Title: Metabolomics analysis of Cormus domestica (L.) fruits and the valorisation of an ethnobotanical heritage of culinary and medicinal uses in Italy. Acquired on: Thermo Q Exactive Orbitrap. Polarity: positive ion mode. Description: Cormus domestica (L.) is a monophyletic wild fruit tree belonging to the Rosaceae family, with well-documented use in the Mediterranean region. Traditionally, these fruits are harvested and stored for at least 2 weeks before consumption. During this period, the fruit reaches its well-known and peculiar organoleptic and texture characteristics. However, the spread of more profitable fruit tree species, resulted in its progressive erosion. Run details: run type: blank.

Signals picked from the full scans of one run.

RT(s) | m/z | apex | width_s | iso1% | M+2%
523 | 194.1513 | 4.8e5 | 3 | - | -
523 | 434.2471 | 3.2e5 | 2 | - | -
524 | 149.0232 | 5.8e5 | 22 | - | -
524 | 406.3526 | 2.7e5 | 5 | - | -
524 | 273.1096 | 1.1e6 | 3 | - | -
524 | 228.1957 | 3.0e5 | 3 | - | -
525 | 230.2477 | 2.5e5 | 3 | - | -
526 | 329.2298 | 7.9e5 | 4 | - | -
526 | 201.1960 | 4.6e5 | 3 | - | -
526 | 450.3788 | 3.9e5 | 4 | - | -
526 | 145.0494 | 1.1e6 | 3 | - | -
527 | 323.1617 | 4.8e5 | 4 | - | -
527 | 494.4052 | 2.5e5 | 3 | - | -
527 | 197.1536 | 8.4e5 | 3 | - | -
527 | 219.1352 | 3.9e5 | 3 | - | -
528 | 315.1567 | 4.3e5 | 3 | - | -
528 | 313.1986 | 3.5e5 | 4 | - | -
528 | 309.1676 | 3.0e5 | 13 | - | -
528 | 318.3002 | 2.6e5 | 3 | - | -
528 | 145.0494 | 9.6e5 | 2 | - | -
528 | 285.2901 | 3.1e5 | 3 | - | -
528 | 181.1586 | 2.8e5 | 22 | - | -
528 | 115.0380 | 2.6e5 | 10 | - | -
529 | 233.1511 | 6.9e5 | 5 | - | -
529 | 211.1693 | 6.8e5 | 7 | - | -
529 | 186.2216 | 4.9e5 | 3 | - | -
529 | 225.1457 | 4.6e5 | 4 | - | -
530 | 365.2298 | 4.7e5 | 5 | - | -
530 | 207.1353 | 1.1e6 | 3 | - | -
530 | 167.1429 | 3.6e5 | 4 | - | -
531 | 301.2850 | 1.5e6 | 4 | 18 | -
531 | 145.0494 | 1.0e6 | 3 | - | -
531 | 185.1535 | 4.4e5 | 4 | - | -
531 | 362.3264 | 4.2e5 | 3 | - | -
531 | 200.2009 | 2.8e5 | 4 | - | -
531 | 321.1671 | 4.5e5 | 3 | - | -
531 | 563.3766 | 3.1e5 | 5 | - | -
531 | 221.1899 | 5.8e5 | 3 | - | -
532 | 203.1794 | 5.2e5 | 3 | - | -
532 | 243.1355 | 5.5e5 | 6 | - | -
532 | 223.1683 | 2.8e5 | 6 | - | -
532 | 670.3736 | 3.8e5 | 4 | 46 | -
533 | 228.1957 | 1.3e6 | 3 | - | -
533 | 145.0494 | 1.1e6 | 3 | - | -
533 | 406.3526 | 3.2e5 | 3 | - | -
533 | 312.1936 | 3.0e5 | 3 | - | -
533 | 186.1852 | 1.7e6 | 3 | 14 | -
533 | 208.1670 | 7.8e5 | 3 | - | -
533 | 256.2634 | 6.5e5 | 4 | - | -
533 | 127.0749 | 2.8e5 | 3 | - | -
534 | 241.1772 | 1.7e6 | 3 | 12 | -
534 | 236.2219 | 3.1e5 | 2 | - | -
534 | 259.1904 | 2.6e5 | 2 | - | -
534 | 219.1953 | 9.9e5 | 3 | - | -
534 | 247.1668 | 1.2e6 | 3 | - | -
534 | 367.2454 | 7.1e5 | 15 | - | -
535 | 265.1410 | 8.1e5 | 5 | - | -
535 | 255.1353 | 2.7e5 | 2 | - | -
536 | 115.0385 | 2.7e5 | 12 | - | -
537 | 265.1773 | 1.4e6 | 5 | - | -
537 | 329.2086 | 3.5e5 | 4 | - | -
537 | 243.1954 | 3.3e5 | 5 | - | -
537 | 198.1852 | 9.8e5 | 3 | - | -
537 | 220.1670 | 7.8e5 | 3 | - | -
537 | 347.1252 | 6.2e5 | 3 | - | -
537 | 257.2110 | 6.0e5 | 5 | - | -
537 | 331.1880 | 7.0e5 | 3 | - | -
537 | 209.1899 | 5.8e5 | 3 | - | -
537 | 135.1167 | 5.3e5 | 3 | - | -
537 | 336.2531 | 4.4e5 | 3 | - | -
537 | 265.1564 | 4.3e5 | 3 | - | -
537 | 273.1460 | 3.1e5 | 4 | - | -
537 | 223.2055 | 3.1e5 | 3 | - | -
538 | 221.1172 | 1.4e6 | 3 | 17 | -
538 | 294.2063 | 1.3e6 | 3 | 17 | -
538 | 259.1304 | 8.2e5 | 3 | - | -
538 | 191.1793 | 7.1e5 | 3 | - | -
538 | 309.2051 | 5.2e5 | 4 | - | -
538 | 161.0960 | 4.6e5 | 4 | - | -
538 | 306.2061 | 4.0e5 | 2 | - | -
538 | 315.1356 | 3.5e5 | 2 | - | -
538 | 322.2375 | 3.3e5 | 2 | - | -
538 | 203.1066 | 3.0e5 | 2 | - | -
538 | 283.1880 | 4.9e5 | 4 | - | -
538 | 145.0495 | 1.1e6 | 6 | - | -
538 | 229.1797 | 2.7e5 | 8 | - | -
539 | 315.1566 | 5.3e5 | 3 | - | -
539 | 311.1616 | 1.4e6 | 3 | 19 | -
539 | 319.2243 | 3.5e5 | 5 | - | -
539 | 288.2532 | 2.7e5 | 2 | - | -
539 | 152.0084 | 2.6e5 | 25 | - | -
540 | 289.1789 | 9.5e5 | 6 | - | -
540 | 325.1620 | 4.4e5 | 3 | - | -
540 | 398.3112 | 5.2e5 | 2 | - | -
540 | 127.0751 | 2.8e5 | 3 | - | -
541 | 149.0182 | 4.0e5 | 15 | - | -
541 | 263.1617 | 6.1e5 | 5 | - | -
541 | 277.1099 | 5.6e5 | 3 | - | -
541 | 243.0902 | 2.8e5 | 2 | - | -
541 | 275.1165 | 7.0e5 | 3 | - | -
